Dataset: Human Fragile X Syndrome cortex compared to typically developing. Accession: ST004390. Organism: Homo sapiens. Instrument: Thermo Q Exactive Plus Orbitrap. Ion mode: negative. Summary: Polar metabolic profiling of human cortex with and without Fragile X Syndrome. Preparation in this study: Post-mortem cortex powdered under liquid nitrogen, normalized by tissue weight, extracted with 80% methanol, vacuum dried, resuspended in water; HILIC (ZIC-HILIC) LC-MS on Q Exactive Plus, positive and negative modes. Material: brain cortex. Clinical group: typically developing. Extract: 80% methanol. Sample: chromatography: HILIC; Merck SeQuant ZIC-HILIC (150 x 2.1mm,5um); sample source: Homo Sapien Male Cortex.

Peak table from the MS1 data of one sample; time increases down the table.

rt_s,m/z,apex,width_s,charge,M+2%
504,436.113,5.5e4,9,-,-
504,295.032,4.2e4,13,-,-
504,126.018,3.5e4,6,-,-
504,292.059,3.2e5,7,1,-
504,438.116,6.9e4,9,1,19
504,393.085,3.3e4,11,-,-
505,143.107,2.6e5,252,-,-
505,113.034,2.4e5,14,-,-
505,362.078,1.2e5,8,-,-
505,156.066,1.2e5,28,-,-
505,395.100,9.9e4,6,1,-
505,100.075,7.7e4,13,-,-
505,225.061,7.1e4,11,-,-
505,313.072,5.8e4,6,-,-
505,159.102,4.6e4,21,-,-
505,123.055,4.3e4,6,-,-
505,353.073,4.2e4,6,-,-
505,299.097,3.8e4,9,-,-
505,320.066,3.8e4,9,-,-
505,394.102,3.3e4,9,-,-
505,335.053,3.0e4,13,-,-
505,297.973,2.9e4,3,-,-
507,371.083,2.1e5,9,1,-
507,168.014,1.0e5,20,-,-
507,243.062,7.6e4,6,-,-
507,417.061,6.7e4,7,1,18
507,249.055,5.5e4,24,-,-
507,175.115,4.9e4,31,-,-
507,316.034,4.8e4,7,-,-
507,81.952,4.2e4,7,-,-
507,505.107,3.9e4,7,-,-
507,365.091,3.9e4,11,-,-
507,466.124,3.8e4,21,-,-
507,199.133,3.5e4,9,-,-
507,308.033,3.4e4,9,-,-
507,330.980,3.3e4,11,-,-
507,423.095,1.7e5,9,1,11
507,470.061,7.6e4,9,-,-
507,422.099,4.9e4,11,-,-
507,340.560,4.3e4,6,-,-
507,355.980,3.0e4,14,-,-
508,249.022,3.2e5,12,-,-
508,78.958,3.0e5,6,-,-
508,378.073,2.6e5,12,-,-
508,125.006,1.7e5,17,-,-
508,126.010,1.5e5,18,-,-
508,396.006,1.3e5,11,-,-
508,74.992,1.0e5,17,-,-
508,175.048,9.9e4,7,-,-
508,185.118,7.3e4,31,-,-
508,286.978,7.0e4,14,-,-
508,127.075,5.9e4,28,-,-
508,418.001,5.1e4,14,-,-
508,135.044,5.0e4,28,-,-
508,273.042,4.3e4,11,-,-
508,173.118,4.0e4,6,-,-
508,335.095,3.9e4,21,-,-
508,312.937,3.9e4,23,-,-
508,131.070,3.0e4,7,-,-
508,543.002,3.0e4,10,1,37
508,356.976,1.1e5,10,1,7
509,71.012,2.3e5,28,-,-
509,364.091,2.2e5,13,-,-
509,182.045,1.5e5,17,-,-
509,185.081,9.8e4,190,-,-
509,89.020,9.0e4,16,-,-
509,77.968,7.9e4,18,-,-
509,375.038,7.7e4,14,-,-
509,189.003,7.4e4,10,-,-
509,499.052,7.0e4,11,1,-
509,106.980,5.7e4,14,-,-
509,110.999,5.1e4,6,-,-
509,521.034,5.1e4,11,1,38
509,349.058,4.4e4,13,1,-
509,119.034,3.0e4,6,-,-
509,72.992,2.8e4,10,-,-
510,398.003,3.2e4,11,-,-
510,411.984,3.0e4,11,-,-
511,113.023,2.0e5,31,-,-
511,278.999,1.5e5,13,-,-
511,125.003,1.0e5,17,-,-
511,322.022,1.0e5,9,-,-
511,337.078,7.1e4,6,-,-
511,201.020,6.4e4,16,-,-
511,149.986,4.9e4,11,-,-
511,278.002,4.7e4,14,-,-
511,93.016,4.2e4,16,-,-
511,365.036,4.1e4,9,-,-
511,367.052,4.1e4,10,-,-
511,624.067,3.6e4,6,-,-
511,209.030,3.4e4,6,-,-
511,396.019,3.1e4,11,-,-
511,108.019,2.9e4,7,-,-
511,345.063,3.6e4,14,-,-
512,234.991,1.2e5,17,-,-
512,88.011,6.1e4,24,-,-
512,321.014,3.4e4,13,-,-
512,251.018,3.3e4,7,-,-
512,374.053,3.1e4,10,-,-
513,253.002,1.6e5,17,-,-
514,175.099,1.0e5,7,-,-
514,437.020,5.2e4,11,1,-
514,103.002,4.7e4,14,-,-
514,81.952,4.4e4,9,-,-
514,189.131,4.0e4,13,-,-
514,93.972,3.6e4,11,-,-
514,373.039,3.3e4,7,-,-
514,589.093,3.1e4,9,-,-
514,293.043,8.1e4,11,-,-
514,314.097,3.0e4,10,-,-
515,129.091,1.8e5,107,-,-
515,131.034,1.1e5,14,-,-
515,124.051,4.8e4,9,-,-
515,486.047,3.9e4,10,-,-
515,220.146,3.7e4,4,-,-
515,293.030,3.3e4,13,-,-
517,390.081,1.8e5,16,-,-
517,193.034,1.6e5,18,-,-
517,453.074,7.5e4,24,-,-
517,377.053,7.3e4,9,-,-
517,89.026,7.1e4,7,-,-
517,341.109,6.3e4,22,-,-
517,344.033,3.6e4,4,-,-
517,372.055,3.3e4,10,-,-
518,173.964,2.5e5,9,-,-
518,339.063,7.4e4,10,-,-
519,225.904,4.6e4,4,-,-
519,614.158,4.1e4,14,1,-
519,482.122,3.0e4,10,-,-
521,174.061,2.3e5,6,-,-
521,106.040,1.5e5,7,-,-
521,321.037,1.1e5,11,1,-
521,154.086,7.2e4,10,-,-
521,358.058,5.2e4,14,-,-
521,391.085,4.1e4,9,-,-
521,299.056,3.6e4,6,-,-
521,306.091,5.0e4,20,-,-
521,273.093,3.7e4,21,-,-
522,225.099,1.2e5,13,1,-
522,254.078,1.1e5,30,-,-
522,235.170,5.6e4,22,-,-
522,270.216,5.6e4,6,-,-
522,628.126,4.4e4,24,-,-
522,599.195,3.4e4,24,-,-
524,146.038,2.1e5,11,-,-
524,328.059,1.4e5,20,-,-
524,146.064,1.2e5,16,-,-
524,295.094,1.1e5,16,-,-
524,89.020,1.0e5,7,-,-
524,184.001,7.7e4,9,-,-
524,146.027,6.5e4,6,-,-
524,148.051,5.2e4,7,-,-
524,267.197,2.9e4,6,-,-
524,272.089,2.8e5,22,-,-
525,174.055,3.0e5,6,-,-
525,103.058,3.0e5,25,-,-
525,140.011,1.1e5,20,-,-
525,296.942,5.2e4,22,-,-
525,168.042,5.2e4,6,-,-
525,316.085,5.0e4,13,-,-
525,534.087,3.7e4,4,-,-
525,664.192,3.6e4,4,-,-
525,228.064,3.6e4,4,-,-
525,345.142,3.0e4,6,-,-
526,146.050,3.0e5,20,-,-
526,132.054,1.3e5,24,-,-
526,134.046,1.1e5,28,-,-
526,288.066,1.0e5,21,-,-
526,72.008,9.7e4,6,-,-
526,344.079,4.5e4,20,-,-
526,220.178,4.3e4,4,-,-
526,270.252,4.0e4,4,-,-
526,453.060,4.0e4,4,-,-
527,308.081,1.2e5,20,-,-
527,543.116,6.6e4,14,-,-
528,521.133,3.1e5,13,1,6
528,71.012,2.9e5,7,-,-
528,627.123,1.6e5,22,-,-
528,70.028,1.2e5,30,-,-
528,383.084,9.0e4,17,-,-
528,468.130,6.9e4,13,-,-
528,236.030,6.1e4,21,-,-
528,223.028,4.7e4,4,-,-
528,249.150,4.0e4,4,-,-
528,344.065,3.0e4,20,-,-
528,276.109,4.2e4,17,-,-
529,157.033,2.5e5,27,-,-
529,313.058,1.0e5,18,-,-
529,304.115,7.4e4,21,-,-
529,250.093,6.1e4,21,-,-
529,152.010,5.5e4,6,-,-
529,307.115,5.0e4,18,-,-
529,357.107,4.4e4,20,-,-
529,398.118,3.6e4,4,-,-
530,315.081,1.8e5,21,-,-
530,529.119,3.1e4,16,1,-
531,343.076,2.4e5,21,-,-
531,429.105,1.5e5,14,-,-
531,145.050,8.7e4,11,-,-
531,95.960,8.6e4,23,-,-
531,131.047,8.2e4,16,-,-
531,612.171,7.1e4,14,-,-
531,257.176,5.6e4,4,-,-
531,503.109,4.5e4,14,-,-
531,331.055,3.0e4,14,-,-
532,122.984,1.1e5,20,-,-
532,343.064,1.0e5,22,-,-
532,191.019,8.2e4,6,-,-
532,117.074,7.2e4,7,-,-
532,222.044,5.5e4,8,-,-
532,228.064,5.4e4,6,-,-
534,196.022,2.6e5,27,-,-
534,186.025,2.5e5,27,-,-
534,147.042,2.3e5,23,-,-
534,451.087,1.1e5,17,-,-
534,572.163,8.0e4,16,1,-
534,329.112,7.8e4,17,-,-
534,80.964,7.0e4,10,-,-
534,240.045,5.6e4,11,-,-
534,318.022,4.8e4,21,-,-
534,676.093,4.7e4,23,1,-
534,241.181,4.2e4,4,-,-
534,430.108,4.1e4,4,-,-
534,383.071,3.7e4,20,-,-
535,71.012,2.9e5,7,-,-
535,96.992,2.5e5,21,-,-
535,397.115,1.0e5,17,-,-
535,152.995,1.0e5,10,-,-
535,389.097,7.9e4,10,-,-
535,343.091,7.4e4,21,1,-
535,235.170,6.8e4,4,-,-
535,145.086,4.9e4,6,-,-
535,286.104,4.2e4,4,-,-
535,532.155,4.0e4,14,-,-
535,411.066,3.6e4,18,-,-
536,185.056,1.1e5,21,-,-
536,315.069,8.7e4,21,-,-
536,372.074,6.2e4,23,-,-
536,386.063,4.1e4,16,-,-
536,364.130,3.6e4,4,-,-
536,351.094,3.5e4,4,-,-
536,626.120,3.2e4,13,-,-
538,558.065,2.6e5,22,1,4
538,177.047,2.4e5,27,-,-
538,123.044,2.3e5,294,-,-
538,411.079,2.3e5,19,1,3
538,454.171,1.6e5,12,1,4
538,113.043,1.4e5,25,-,-
538,608.108,5.5e4,4,-,-
538,369.068,4.4e4,18,-,-
538,634.154,4.3e4,18,-,-
538,549.182,2.9e4,14,1,-
539,269.090,9.0e4,24,-,-
539,176.040,9.0e4,23,-,-
539,247.039,6.9e4,22,-,-
539,433.061,3.7e4,13,-,-
539,233.191,3.7e4,4,-,-
541,174.054,3.3e5,11,-,-
541,334.126,1.8e5,14,1,-
541,323.092,6.4e4,12,-,-
541,387.045,5.3e4,21,-,-
541,220.147,3.7e4,4,-,-
541,283.191,3.6e4,4,-,-
541,273.966,3.6e4,4,-,-
541,403.007,2.9e4,4,-,-
541,317.040,2.8e4,13,-,-
541,335.003,5.2e4,17,-,-
542,132.055,1.5e5,6,-,-
542,96.008,7.8e4,11,-,-
542,214.021,7.5e4,16,-,-
542,465.112,4.1e4,20,-,-
542,408.045,3.4e4,7,-,-
542,368.036,5.6e4,9,-,-
542,662.149,4.1e4,15,1,-
543,174.113,2.6e5,6,-,-
543,132.024,1.5e5,4,-,-
543,301.053,1.4e5,20,-,-
543,240.112,7.0e4,15,-,-
543,159.102,6.5e4,6,-,-
543,329.048,6.3e4,13,-,-
543,246.146,6.2e4,20,-,-
543,393.053,5.3e4,10,-,-
543,409.027,3.2e4,4,-,-
544,283.105,1.0e5,23,-,-
545,129.055,9.1e4,206,-,-
545,126.030,8.1e4,62,-,-
545,436.145,7.1e4,13,1,-
545,240.000,4.0e4,10,-,-
545,330.064,3.8e4,17,-,-
545,244.141,3.1e4,20,-,-
545,336.999,2.8e4,30,-,-
546,73.028,2.8e5,7,-,-
546,174.017,2.3e5,6,-,-
546,301.065,1.8e5,14,-,-
546,132.034,1.3e5,10,-,-
546,160.060,1.0e5,20,-,-
546,111.019,9.2e4,70,-,-
546,427.026,8.2e4,21,-,-
546,429.059,7.2e4,21,1,-
546,251.079,6.8e4,17,-,-
546,195.125,5.5e4,9,-,-
546,272.054,4.7e4,21,-,-
546,479.238,3.8e4,13,1,-
546,113.060,3.5e4,7,-,-
546,282.038,3.3e4,4,-,-
546,351.030,3.0e4,14,-,-
547,329.060,2.8e5,14,-,-
547,267.072,8.1e4,25,-,-
547,322.983,3.5e4,14,-,-
547,351.042,2.8e4,16,-,-
548,174.066,1.3e5,7,-,-
548,142.050,1.0e5,21,-,-
548,174.023,9.4e4,6,-,-
549,205.960,8.1e4,23,-,-
549,394.134,7.8e4,10,1,-
549,320.988,7.6e4,13,-,-
549,278.088,6.7e4,17,-,-
549,151.039,3.6e4,10,-,-
549,230.022,3.2e4,17,-,-
549,326.961,3.0e4,11,-,-
549,620.138,6.8e4,14,-,-
549,248.984,3.5e4,14,-,-
549,289.035,2.9e4,12,-,-
551,428.027,2.5e5,19,1,5
551,487.100,2.4e5,17,1,6
551,302.534,8.4e4,20,-,-
551,322.045,7.9e4,23,-,-
551,212.962,5.4e4,7,-,-
551,218.067,4.9e4,10,-,-
551,628.058,4.8e4,20,-,-
551,187.987,4.5e4,12,-,-
551,117.054,3.1e4,12,-,-
551,323.048,3.1e4,17,-,-
551,268.086,2.8e4,17,-,-
551,275.043,5.4e4,13,-,-
551,326.026,3.7e4,10,-,-
551,290.034,3.3e4,17,-,-
552,261.038,3.0e5,20,-,-
552,154.011,2.8e5,20,-,-
552,172.010,1.7e5,23,-,-
552,298.070,1.7e5,22,-,-
552,323.028,1.6e5,20,1,-
552,287.038,1.4e5,11,-,-
552,215.067,1.4e5,17,-,-
552,173.008,8.0e4,25,-,-
552,308.099,5.7e4,18,1,-
552,331.126,4.6e4,23,-,-
552,207.955,3.2e4,16,-,-
552,207.014,3.0e4,6,-,-
552,303.024,5.2e4,10,-,-
553,613.141,1.6e5,22,1,10
553,173.966,6.0e4,10,-,-
553,474.147,4.8e4,13,1,-
553,353.076,4.3e4,19,-,-
553,428.058,4.0e4,13,-,-
553,122.024,3.3e4,12,-,-
553,140.071,2.9e4,19,-,-
554,309.019,6.1e4,10,-,-
554,309.032,4.7e4,12,-,-
555,243.099,2.2e5,19,1,-
555,83.024,4.7e4,12,-,-
556,618.086,5.8e4,22,1,-
556,169.985,4.9e4,7,-,-
556,159.102,4.4e4,52,-,-
556,327.985,3.8e4,13,-,-
556,383.973,2.8e4,13,-,-
557,341.109,4.2e4,20,1,-
558,230.114,2.6e5,16,1,-
558,132.056,1.5e5,6,-,-
558,190.017,1.2e5,26,-,-
558,90.008,1.2e5,168,-,-
558,296.038,9.1e4,21,-,-
558,171.066,8.8e4,10,-,-
558,120.056,7.1e4,4,-,-
558,163.061,6.6e4,9,-,-
558,157.051,6.1e4,6,-,-
558,93.008,3.1e4,7,-,-
558,295.020,3.5e4,9,-,-
559,115.075,2.2e5,12,-,-
559,74.992,1.6e5,41,-,-
559,251.004,1.5e5,12,-,-
559,96.976,9.0e4,36,-,-
559,273.157,6.5e4,13,-,-
559,280.021,3.6e4,10,-,-
559,189.131,3.4e4,39,-,-
559,113.060,2.9e4,32,-,-
559,213.143,2.9e4,16,-,-
560,328.981,1.2e5,16,1,-
560,295.031,3.8e4,10,-,-
560,250.007,3.2e4,10,-,-
561,198.954,5.5e4,23,-,-
561,280.104,3.4e4,19,-,-
562,172.957,2.6e5,13,-,-
562,103.039,1.6e5,29,-,-
562,154.946,1.5e5,13,-,-
562,177.039,8.8e4,20,-,-
562,117.022,4.2e4,10,-,-
564,99.007,2.3e5,22,-,-
564,172.024,9.7e4,15,-,-
564,260.999,5.9e4,9,-,-
